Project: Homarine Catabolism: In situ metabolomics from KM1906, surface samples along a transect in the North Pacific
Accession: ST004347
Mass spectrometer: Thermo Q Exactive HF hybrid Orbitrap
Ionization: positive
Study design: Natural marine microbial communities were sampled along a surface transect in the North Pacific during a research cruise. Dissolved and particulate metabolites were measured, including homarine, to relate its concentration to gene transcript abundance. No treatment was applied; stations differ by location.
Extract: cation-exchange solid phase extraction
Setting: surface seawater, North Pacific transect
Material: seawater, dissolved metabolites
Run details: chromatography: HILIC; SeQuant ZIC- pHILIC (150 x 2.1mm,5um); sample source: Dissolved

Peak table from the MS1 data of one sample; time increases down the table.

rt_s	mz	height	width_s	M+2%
997	107.061	1.5e4	11	-
997	86.097	1.4e4	15	-
998	241.004	1.8e4	60	-
998	185.117	1.7e4	32	-
999	395.920	5.2e4	146	-
999	173.081	1.4e4	66	-
999	422.870	5.2e4	94	-
999	422.912	1.4e4	32	-
1001	139.112	1.5e4	8	-
1002	63.064	1.6e4	40	-
1004	130.061	1.7e4	159	-
1005	75.094	1.4e4	29	-
1006	323.910	1.8e4	89	-
1006	101.035	1.5e4	69	-
1007	479.863	2.5e4	77	-
1009	379.902	1.7e4	64	-
1011	252.144	1.5e4	10	-
1013	227.244	1.5e4	15	-
1014	141.051	6.5e4	227	-
1014	82.053	2.1e4	11	-
1014	211.097	1.7e4	51	-
1014	239.128	1.6e4	67	-
1014	353.936	1.5e4	31	-
1015	165.068	1.7e4	20	-
1015	143.011	1.4e4	46	-
1015	401.887	6.3e4	180	-
1015	344.892	2.5e4	180	-
1018	383.877	1.8e4	114	-
1018	356.280	1.5e4	46	-
1018	418.896	1.4e4	23	-
1019	304.900	4.1e4	180	-
1019	243.937	1.5e4	94	-
1020	421.873	1.9e4	37	-
1021	404.859	2.1e4	119	-
1021	87.067	1.6e4	8	-
1024	443.899	1.9e4	17	-
1024	227.247	1.4e4	16	-
1027	423.869	1.6e4	55	-
1031	73.077	1.7e4	56	-
1032	315.921	1.6e4	69	-
